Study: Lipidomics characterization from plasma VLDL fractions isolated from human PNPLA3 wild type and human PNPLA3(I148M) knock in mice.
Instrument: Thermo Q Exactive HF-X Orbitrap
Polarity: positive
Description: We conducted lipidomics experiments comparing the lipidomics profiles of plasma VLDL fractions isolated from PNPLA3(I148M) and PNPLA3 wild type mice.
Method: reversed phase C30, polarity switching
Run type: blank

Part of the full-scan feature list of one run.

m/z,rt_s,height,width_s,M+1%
250.1660,1523,3.0e5,13,-
247.1040,1523,2.9e5,6,-
435.2079,1523,2.7e5,3,-
204.9569,1523,2.6e5,5,-
296.2076,1523,2.4e5,16,-
392.9936,1523,2.4e5,7,-
224.8545,1523,2.3e5,6,-
395.2149,1524,5.0e5,7,-
381.2356,1524,4.8e5,5,-
365.1546,1524,4.7e5,5,-
307.2237,1524,4.6e5,10,-
469.2514,1524,4.6e5,3,-
357.1878,1524,4.5e5,7,-
467.2354,1524,4.1e5,5,-
368.2038,1524,4.1e5,8,-
347.2184,1524,3.9e5,7,-
459.2307,1524,3.7e5,3,-
210.1430,1524,3.7e5,8,-
299.2076,1524,3.6e5,7,-
305.2444,1524,3.6e5,10,-
340.2083,1524,3.6e5,6,-
339.2615,1524,3.5e5,8,-
250.1294,1524,3.5e5,18,-
205.1083,1524,3.4e5,7,-
333.1659,1524,3.4e5,5,-
243.0192,1524,3.4e5,16,-
345.2394,1524,3.2e5,12,-
289.1152,1524,3.2e5,10,-
263.1614,1524,3.1e5,9,-
242.1610,1524,3.1e5,37,-
266.1609,1524,3.1e5,12,-
407.2145,1524,3.1e5,3,-
307.2126,1524,3.1e5,12,-
403.3179,1524,3.0e5,15,-
322.1981,1524,3.0e5,7,-
233.1758,1524,3.0e5,13,-
348.1775,1524,3.0e5,6,-
439.2410,1524,2.8e5,8,-
421.2302,1524,2.8e5,6,-
309.2394,1524,2.7e5,13,-
301.1868,1524,2.6e5,7,-
257.1969,1524,2.5e5,12,-
417.3335,1524,2.4e5,7,-
222.1349,1525,5.0e5,17,-
291.1555,1525,4.7e5,10,-
301.2231,1525,4.6e5,12,-
236.1505,1525,4.4e5,10,-
412.3180,1525,3.9e5,11,-
305.2081,1525,3.5e5,13,-
240.1820,1525,3.2e5,27,-
232.1548,1525,2.9e5,11,-
275.1169,1525,2.9e5,7,-
325.2343,1525,2.7e5,19,-
321.2393,1525,4.0e5,13,-
305.1714,1525,3.6e5,14,-
242.1722,1525,3.5e5,10,-
319.1874,1525,2.9e5,12,-
204.1240,1525,2.2e5,10,-
207.0875,1525,2.2e5,4,-
242.1974,1527,4.2e5,10,-
268.1096,1527,2.3e5,7,-
347.2300,1527,5.0e5,9,-
289.2019,1527,2.1e5,15,-
457.2771,1527,2.0e5,6,-
251.1979,1527,1.8e5,7,-
264.2181,1527,1.5e5,4,-
217.1196,1528,3.4e5,21,-
273.1919,1528,2.8e5,25,-
333.2144,1528,2.2e5,9,-
268.1960,1528,2.0e5,15,-
294.1920,1528,1.5e5,5,-
337.2707,1528,1.3e5,5,-
415.3176,1528,1.3e5,13,-
201.1710,1529,2.0e5,10,-
220.1556,1529,1.7e5,9,-
220.1192,1529,1.6e5,12,-
384.2865,1529,1.5e5,9,-
232.1121,1529,1.4e5,14,-
349.1727,1529,1.4e5,14,-
290.1971,1529,1.3e5,14,-
319.1723,1529,1.3e5,6,-
319.2601,1529,1.3e5,7,-
311.2186,1530,3.8e5,21,-
349.2706,1530,2.7e5,16,-
316.1507,1530,2.2e5,15,-
329.2050,1530,2.1e5,5,-
254.1973,1530,2.1e5,18,-
202.1914,1530,1.9e5,13,-
231.1814,1530,1.6e5,6,-
259.1873,1531,3.1e5,13,-
256.2210,1531,3.0e5,8,-
360.1577,1531,1.5e5,11,-
276.1815,1531,1.3e5,15,-
207.1491,1531,1.3e5,10,-
292.1513,1533,3.8e5,14,-
314.1523,1533,3.8e5,13,32
321.1780,1533,2.1e5,10,-
230.1611,1533,1.8e5,16,-
317.1828,1533,1.5e5,18,-
224.8505,1533,1.5e5,5,-
224.1142,1533,1.3e5,15,-
275.1612,1534,3.5e5,27,32
225.1081,1534,1.5e5,14,-
351.1885,1534,1.3e5,7,-
314.1929,1535,2.2e5,15,-
298.2067,1535,1.6e5,15,-
214.1662,1535,1.3e5,22,-
265.1408,1535,1.3e5,16,-
288.1780,1535,3.7e5,25,-
252.9091,1536,1.3e5,15,-
225.1840,1537,3.9e5,15,-
272.1835,1537,1.3e5,16,-
256.0866,1538,3.5e5,4,-
223.9884,1538,1.8e5,70,-
201.0083,1538,1.7e5,23,-
359.2151,1539,1.6e5,17,-
225.1106,1539,1.4e5,5,-
252.2262,1540,1.4e5,18,-
274.1657,1540,1.3e5,15,-
228.0734,1541,2.3e5,28,-
241.1222,1541,1.6e5,19,-
220.9345,1541,1.2e5,25,-
205.0747,1542,1.3e5,18,-
225.0548,1542,1.3e5,26,-
248.1616,1543,1.2e5,19,-
316.0014,1544,2.4e5,23,-
294.1670,1544,2.1e5,27,-
260.1834,1544,1.4e5,16,-
245.0542,1547,3.7e5,24,-
247.0496,1547,1.8e5,21,-
244.0855,1549,1.2e5,21,-
323.9313,1550,1.3e5,38,-
296.9704,1551,3.0e5,25,-
227.0903,1551,2.7e5,21,-
218.0713,1551,2.6e5,23,-
351.1282,1551,1.8e5,23,-
248.1056,1552,1.7e5,18,-
294.1107,1552,1.3e5,22,-
226.0497,1555,1.4e5,39,-
225.0653,1558,2.2e5,39,-
256.0866,1558,1.9e5,5,-
223.0699,1560,4.4e5,39,-
